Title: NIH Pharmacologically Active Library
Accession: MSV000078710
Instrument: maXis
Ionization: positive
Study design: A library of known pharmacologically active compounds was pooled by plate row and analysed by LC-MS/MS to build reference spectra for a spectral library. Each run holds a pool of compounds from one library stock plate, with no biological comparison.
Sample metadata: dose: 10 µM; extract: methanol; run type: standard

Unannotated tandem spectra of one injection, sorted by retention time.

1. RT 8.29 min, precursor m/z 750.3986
# faint, <5%
333.072 388.226 505.198 631.428 696.343
# moderate, 5-30%
331.146 387.216 637.296 654.329 655.308 693.348 694.356 695.349 712.384 713.381
# intense, >30%
709.382 710.382 711.380

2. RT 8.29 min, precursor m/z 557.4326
# moderate, 5-30%
59.999 149.049 184.885 191.197 220.169 221.033 252.989 310.156 352.093 360.377 434.853 443.365 468.238 554.378 554.887 555.369 555.459
# intense, >30%
557.440

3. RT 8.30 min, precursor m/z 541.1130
# intense, >30%
105.072 148.064 151.141 167.053 176.096 207.109 219.093 256.260 279.970 282.279 300.060 466.229 481.143 496.358 497.028 538.432 539.301 539.397

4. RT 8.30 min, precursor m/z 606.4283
# moderate, 5-30%
98.983 147.078 150.101 189.130 192.066 217.147 235.132 276.160 277.160 281.047 350.668 393.714 434.282 581.317
# intense, >30%
129.985 304.152 322.166 323.173

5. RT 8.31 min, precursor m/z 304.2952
# moderate, 5-30%
77.887 92.055 147.104 149.063 156.079 161.122 174.097 183.210 184.119 203.041 229.103 240.132 244.196 264.161 275.155
# intense, >30%
91.056 212.239 213.236

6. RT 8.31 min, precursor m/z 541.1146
# moderate, 5-30%
64.966 122.094 123.091 185.892 209.044 237.969 283.044 301.062 328.963 371.166 448.871 481.287 497.276 538.001 538.343 538.405 539.468
# intense, >30%
541.119

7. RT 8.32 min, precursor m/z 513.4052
# moderate, 5-30%
120.080 121.101 122.101 170.104 225.138 261.895 262.001 309.098 318.790 319.948 331.294 378.164 398.944 400.233 463.739 464.219 470.372
# intense, >30%
513.409

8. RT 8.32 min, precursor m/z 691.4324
# moderate, 5-30%
133.099 159.079 206.091 233.076 269.109 307.171 325.163 427.286 519.290 579.308 631.409 632.417 689.502 689.514
# intense, >30%
205.087 251.089 688.479 691.437

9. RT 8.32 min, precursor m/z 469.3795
# moderate, 5-30%
97.068 129.987 132.069 161.117 174.078 178.933 215.078 265.963 276.199 287.181 328.193 351.835 387.279 396.281 416.818 421.104 442.702
# intense, >30%
469.386

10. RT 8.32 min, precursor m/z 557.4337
# intense, >30%
119.088 124.109 147.877 159.168 197.110 227.200 271.296 272.080 273.161 288.172 303.136 349.294 357.356 539.562 554.378 554.889 555.404 555.439

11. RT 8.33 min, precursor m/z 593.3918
# intense, >30%
105.072 138.064 170.809 183.070 211.058 213.082 256.273 281.053 285.021 307.117 331.312 340.352 371.099 480.270 533.376 539.345 591.375 593.399

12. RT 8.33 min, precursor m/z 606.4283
# intense, >30%
136.021 188.037 189.125 225.015 265.959 274.185 276.155 322.161 336.166 371.163 434.292 493.298 495.273 603.409 604.400 604.488 604.721 606.429

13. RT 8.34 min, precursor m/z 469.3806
# moderate, 5-30%
48.077 114.089 120.098 127.004 129.987 133.102 139.050 142.940 158.100 161.125 185.119 191.938 198.072 204.094 204.143 259.917 382.300
# intense, >30%
469.385

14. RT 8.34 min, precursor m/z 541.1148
# moderate, 5-30%
111.118 129.983 147.113 149.049 169.060 209.032 210.103 226.046 283.300 302.066 333.212 352.148 397.771 411.330 454.705 539.290 539.432
# intense, >30%
541.118

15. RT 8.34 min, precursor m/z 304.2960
# moderate, 5-30%
91.053 92.058 145.090 148.081 165.075 169.083 172.114 188.113 194.083 203.041 204.177 213.241 227.239 279.044 302.287
# intense, >30%
86.925 212.232 257.088

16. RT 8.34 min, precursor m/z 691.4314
# moderate, 5-30%
117.866 187.077 205.085 207.094 233.081 352.791 520.312 578.363 579.363 631.408 632.417 634.227 688.478 689.476 689.523
# intense, >30%
251.092 269.102 691.435

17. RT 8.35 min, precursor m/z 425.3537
# moderate, 5-30%
109.106 148.114 154.989 196.113 200.026 200.150 202.131 206.158 225.042 227.188 235.164 252.049 255.164 346.880 357.186 383.183 423.385
# intense, >30%
425.359

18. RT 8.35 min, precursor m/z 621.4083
# intense, >30%
107.083 171.118 184.887 215.180 227.083 259.132 268.118 282.955 340.346 393.278 419.239 444.819 451.294 465.312 469.331 512.088 618.453 619.414

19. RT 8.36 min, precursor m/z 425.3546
# moderate, 5-30%
99.978 136.107 187.116 209.003 210.136 246.222 256.187 266.128 274.255 309.189 319.155 391.259 391.291 393.279 407.287 409.307
# intense, >30%
423.322 425.355

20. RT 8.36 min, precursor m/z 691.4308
# moderate, 5-30%
159.079 519.290 576.353
# intense, >30%
177.088 187.075 189.097 205.083 223.101 233.080 251.091 252.092 269.100 459.272 631.418 632.427 688.488 689.490 691.437

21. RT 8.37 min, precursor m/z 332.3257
# moderate, 5-30%
129.987 284.215
# intense, >30%
118.067 136.077 158.098 171.098 185.123 190.158 219.853 238.150 240.261 241.262 258.242 274.212 285.146 300.152 301.178 316.186

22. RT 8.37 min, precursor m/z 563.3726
# moderate, 5-30%
137.133 158.965 174.107 184.891 189.930 196.113 219.048 223.052 309.193 425.736 442.996 463.281 477.243 477.278 548.340 561.246 561.398
# intense, >30%
563.372

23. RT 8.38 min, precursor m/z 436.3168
# faint, <5%
184.894 231.177 296.262 315.277 324.195 346.045 351.218 365.227 366.252 379.244 391.280 406.269
# moderate, 5-30%
364.227 380.258 381.262 420.288 421.297
# intense, >30%
436.319

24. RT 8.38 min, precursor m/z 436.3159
# faint, <5%
324.196 337.203 350.209 352.223 364.224 365.230 378.237 379.244 405.270 407.278 422.299
# moderate, 5-30%
351.218 380.257 381.257 406.270 420.289 421.293
# intense, >30%
436.319

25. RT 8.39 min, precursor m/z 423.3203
# moderate, 5-30%
144.104 149.034 160.121 177.936 248.939 260.052 281.106 329.708 333.175 365.247 366.252 391.260 393.279 394.272 407.295 408.294 420.290
# intense, >30%
423.323

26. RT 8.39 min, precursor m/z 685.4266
# moderate, 5-30%
124.000 149.087 175.130 227.067 234.147 251.085 274.135 285.007 308.158 339.036 404.209 452.280 473.379 518.281 683.514
# intense, >30%
308.137 429.083 685.434

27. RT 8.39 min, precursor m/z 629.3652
# moderate, 5-30%
132.987 138.092 197.092 206.146 226.962 299.063 311.295 360.179 394.253 432.248 456.140 485.196 547.411 576.382 626.386 626.880 627.448
# intense, >30%
629.372

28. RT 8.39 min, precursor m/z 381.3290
# intense, >30%
107.006 111.082 161.013 169.005 171.110 171.900 203.018 210.123 226.947 230.805 231.071 243.949 256.154 257.209 274.234 283.132 287.027 298.310

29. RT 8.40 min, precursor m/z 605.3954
# moderate, 5-30%
179.068 180.077 197.073 281.156 400.980 426.700 433.254 434.328 439.202 493.273 494.272 545.373 557.808 602.449 603.332 603.407
# intense, >30%
225.075 605.401

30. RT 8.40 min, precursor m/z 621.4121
# moderate, 5-30%
116.079 132.987 223.004 240.954 271.158 303.173 315.679 336.957 353.307 495.253 551.318 576.884 581.342 592.046 618.397 619.418 619.833
# intense, >30%
621.414

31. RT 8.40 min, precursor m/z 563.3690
# moderate, 5-30%
155.145 158.964 164.076 165.087 185.886 192.981 205.199 226.947 411.999 421.331 505.014 522.367 523.382 525.383 527.383 539.427
# intense, >30%
561.394 563.370

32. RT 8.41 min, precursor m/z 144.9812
# moderate, 5-30%
103.954 103.975 104.959 105.967 118.067 123.901 123.962 133.961
# intense, >30%
121.969 131.963

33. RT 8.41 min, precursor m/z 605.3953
# moderate, 5-30%
133.066 151.076 161.057 179.072 189.053 226.074 381.155 433.253 439.199 493.281 494.282 495.260 496.272 546.385
# intense, >30%
207.064 225.074 545.376 605.398

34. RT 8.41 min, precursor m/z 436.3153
# moderate, 5-30%
148.044 181.117 184.884 297.878 319.208 351.211 351.228 364.222 365.247 367.193 379.245 380.255 381.265 382.269 407.268 420.282 421.302
# intense, >30%
436.318

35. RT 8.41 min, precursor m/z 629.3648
# moderate, 5-30%
109.100 117.094 140.078 178.842 184.889 186.120 218.194 291.886 320.856 358.161 383.149 413.265 491.323 565.043 604.440 626.396 627.492
# intense, >30%
629.374

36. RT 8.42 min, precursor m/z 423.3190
# moderate, 5-30%
162.101 180.914 222.906 293.147 299.177 335.202 341.202 350.204 380.287 393.259 407.130 409.283 420.119
# intense, >30%
58.957 168.139 226.125 407.289 423.318

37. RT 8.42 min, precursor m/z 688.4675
# moderate, 5-30%
210.078 239.109 327.068 680.604
# intense, >30%
161.093 205.087 233.075 244.132 251.090 270.109 287.158 577.351 628.447 632.444 685.423 685.517 686.442 688.473

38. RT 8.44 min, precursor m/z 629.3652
# moderate, 5-30%
106.021 132.076 174.151 198.975 233.179 292.272 359.229 497.290 498.369 545.376 547.140 580.348 582.907 586.473 595.730 626.395 627.407
# intense, >30%
629.371

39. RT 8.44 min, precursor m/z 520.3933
# moderate, 5-30%
129.989 131.158 145.104 208.132 232.126 323.902 328.947 461.338 518.370
# intense, >30%
149.095 190.126 191.109 209.117 250.145 251.145 278.141 296.150 517.372

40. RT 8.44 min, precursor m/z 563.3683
# intense, >30%
114.959 158.960 189.051 205.197 207.129 226.948 284.814 337.098 357.172 360.218 392.073 481.811 505.310 523.337 560.465 561.130 561.364 561.405

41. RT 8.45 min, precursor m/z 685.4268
# intense, >30%
122.095 161.118 214.944 223.746 225.048 227.032 263.143 341.022 360.044 400.997 447.233 449.213 496.771 519.360 541.678 614.151 682.113 685.432

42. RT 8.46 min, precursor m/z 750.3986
# faint, <5%
387.208 654.322 655.317 677.318 713.382
# moderate, 5-30%
631.424 693.348 694.356 695.346 696.344 712.381
# intense, >30%
709.379 710.383 711.380

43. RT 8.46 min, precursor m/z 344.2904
# moderate, 5-30%
126.973 162.125 177.093 185.118 204.168 215.151 230.148 240.181 244.171 245.175 273.201 310.804 314.243 327.230 329.268 330.280
# intense, >30%
328.261 344.294

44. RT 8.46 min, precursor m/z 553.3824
# moderate, 5-30%
111.043 145.090 156.067 165.182 166.166 184.108 298.346 299.071 299.343 326.115 369.208 425.231 475.288 550.635 551.367 551.406 551.637
# intense, >30%
553.388

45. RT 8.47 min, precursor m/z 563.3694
# moderate, 5-30%
90.977 133.100 157.068 173.139 242.975 306.148 332.218 337.102 393.162 396.138 417.253 457.502 461.277 505.279 538.855 561.490
# intense, >30%
561.371 563.374

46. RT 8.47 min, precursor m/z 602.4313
# moderate, 5-30%
134.067 158.967 179.073 208.067
# intense, >30%
106.078 133.065 161.059 180.074 189.052 207.062 225.074 226.080 281.138 433.251 490.309 545.376 600.401 600.488

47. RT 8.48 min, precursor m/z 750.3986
# faint, <5%
387.204 653.310 655.315 696.351 713.381
# moderate, 5-30%
693.345 694.344 695.347 712.378
# intense, >30%
709.378 710.381 711.377

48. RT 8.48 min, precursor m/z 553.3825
# moderate, 5-30%
171.065 175.145 176.153 221.117 241.202 261.153 270.279 280.872 281.055 298.341 357.144 470.348 499.931 550.615 551.366 551.628 551.712
# intense, >30%
553.384

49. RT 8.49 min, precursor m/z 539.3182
# moderate, 5-30%
129.991 197.990 235.053 242.159 282.283 412.269 442.218 444.226 459.217 496.998 499.273 537.334 537.387 537.592 539.313
# intense, >30%
441.213 497.273 498.278

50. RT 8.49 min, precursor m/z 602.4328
# intense, >30%
108.050 179.067 207.060 225.073 238.152 247.243 265.958 279.143 281.134 313.183 377.175 488.304 490.306 491.318 493.279 545.378 600.316 600.427

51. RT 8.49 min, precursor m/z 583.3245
# moderate, 5-30%
129.988 141.047 154.125 226.945 235.044 243.089 243.213 252.876 257.238 283.262 441.217 442.210 496.821 502.096 539.412 581.391
# intense, >30%
497.275 498.284

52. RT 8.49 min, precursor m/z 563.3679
# moderate, 5-30%
95.083 123.091 158.967 189.047 226.951 240.143 273.216 294.182 307.100 310.323 363.171 419.221 513.457 538.344 545.140 561.852
# intense, >30%
561.384 563.365

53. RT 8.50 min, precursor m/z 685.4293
# moderate, 5-30%
107.970 150.036 172.116 203.125 225.048 239.097 269.015 273.170 285.008 300.069 320.114 335.107 355.065 415.038 515.307 682.776 683.418
# intense, >30%
685.431

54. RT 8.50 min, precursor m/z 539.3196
# faint, <5%
129.939 282.268 385.151 395.044 483.268 497.172 515.286
# moderate, 5-30%
442.222 498.281 499.281 537.387 539.323
# intense, >30%
441.213 497.275

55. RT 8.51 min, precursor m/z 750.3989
# faint, <5%
331.142 713.379
# moderate, 5-30%
653.311 693.347 694.349 695.342 696.340 712.379
# intense, >30%
709.377 710.381 711.377

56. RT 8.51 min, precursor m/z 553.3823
# moderate, 5-30%
145.812 182.895 184.892 191.081 218.921 281.173 298.343 299.256 299.335 303.225 369.202 386.197 488.767 511.354 551.373
# intense, >30%
550.626 551.640 553.388

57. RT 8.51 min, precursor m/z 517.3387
# moderate, 5-30%
115.078 147.115 153.842 172.109 175.013 185.098 199.947 200.775 287.155 364.171 419.235 483.309 515.357
# intense, >30%
251.043 252.046 307.105 308.109 363.169

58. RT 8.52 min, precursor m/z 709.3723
# intense, >30%
115.069 137.139 161.094 175.127 186.123 192.169 226.952 262.081 349.196 447.265 497.268 607.394 656.320 669.438 702.021 707.241 707.466 709.371

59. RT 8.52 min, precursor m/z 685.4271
# moderate, 5-30%
175.127 185.114 225.044 284.836 285.017 299.053 342.010 429.088 474.363 519.368 552.045 683.397
# intense, >30%
173.075 207.033 281.052 520.379 683.449 685.433

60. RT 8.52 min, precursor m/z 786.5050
# intense, >30%
122.104 161.064 187.076 233.078 255.143 271.181 278.775 279.085 297.092 300.155 318.160 319.150 346.164 554.343 768.782 784.169 784.873 786.512

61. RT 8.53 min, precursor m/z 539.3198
# moderate, 5-30%
102.030 120.052 121.084 203.109 235.047 430.971 441.226 442.223 455.699 459.194 459.232 499.291 537.239 537.338 537.480 539.323
# intense, >30%
497.277 498.280

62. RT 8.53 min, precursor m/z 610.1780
# moderate, 5-30%
129.989 147.064 149.044 239.096 241.092 282.050 283.037 287.003 344.977 356.070 607.396
# intense, >30%
221.084 267.001 281.052 285.005 299.058 355.067 400.985

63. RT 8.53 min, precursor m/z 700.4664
# moderate, 5-30%
119.012 150.131 163.056 189.160 226.948 229.125 256.131 274.142 286.142 454.251 588.360 640.440 641.464 697.639
# intense, >30%
320.150 528.322 529.345 700.473

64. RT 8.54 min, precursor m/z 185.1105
# moderate, 5-30%
115.966 126.970 157.088
# intense, >30%
116.062 116.975 119.057 128.046 129.069 131.071 152.065 155.063 155.151 156.074 159.090 168.086 169.075 170.072 170.093

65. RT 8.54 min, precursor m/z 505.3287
# moderate, 5-30%
113.069 127.038 184.984 191.808 242.748 249.185 319.194 324.127 350.012 371.158 403.248 458.243 461.171 464.300 490.799 503.321 503.366
# intense, >30%
505.333

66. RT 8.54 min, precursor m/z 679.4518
# moderate, 5-30%
66.968 137.046 144.927 164.150 197.126 226.948 256.139 338.337 359.034 371.267 495.263 502.375 529.659 647.398 676.471 677.434
# intense, >30%
677.473 679.460

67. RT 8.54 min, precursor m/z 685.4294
# moderate, 5-30%
128.952 152.959 346.128 371.133 380.742 421.982 431.095 671.455 677.472 682.792 683.109
# intense, >30%
149.048 341.021 353.139 355.072 360.026 682.426 685.433

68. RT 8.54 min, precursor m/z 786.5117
# intense, >30%
122.095 124.092 233.081 235.113 251.086 252.103 279.118 300.160 310.141 320.917 346.172 364.901 409.258 519.363 614.344 697.395 705.550 786.509

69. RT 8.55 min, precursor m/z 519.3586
# moderate, 5-30%
107.976 153.055 212.137 228.131 234.119 249.147 295.107 316.224 387.243 391.217 408.246 441.254 497.165 515.165 516.381
# intense, >30%
407.237 517.368 519.364

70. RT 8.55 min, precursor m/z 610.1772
# moderate, 5-30%
147.067 268.000 283.050 286.010 326.964 401.985 608.414
# intense, >30%
149.043 221.083 225.043 239.093 267.002 281.049 285.008 299.062 355.069 400.986 418.997

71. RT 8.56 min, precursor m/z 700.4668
# moderate, 5-30%
135.011 173.050 201.123 243.141 256.132 274.146 281.146 320.151 377.231 416.205 417.194 436.293 463.293 528.328 588.348 637.304 640.454
# intense, >30%
700.474

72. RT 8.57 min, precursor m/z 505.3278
# moderate, 5-30%
109.098 125.136 130.077 184.885 197.974 200.917 229.974 252.106 284.809 375.185 386.441 401.191 463.310 465.291 466.339 503.292 503.325
# intense, >30%
505.329

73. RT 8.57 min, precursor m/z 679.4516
# moderate, 5-30%
88.083 109.106 165.052 265.949 312.139 382.154 383.972 420.977 435.919 457.289 511.269 524.841 532.874 568.331 663.469 677.438 677.504
# intense, >30%
679.450

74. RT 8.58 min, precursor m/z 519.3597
# moderate, 5-30%
111.110 150.091 200.867 237.144 256.758 259.130 270.324 287.183 295.111 407.301 408.244 408.318 409.134 459.417 482.432 517.369
# intense, >30%
407.238 519.365
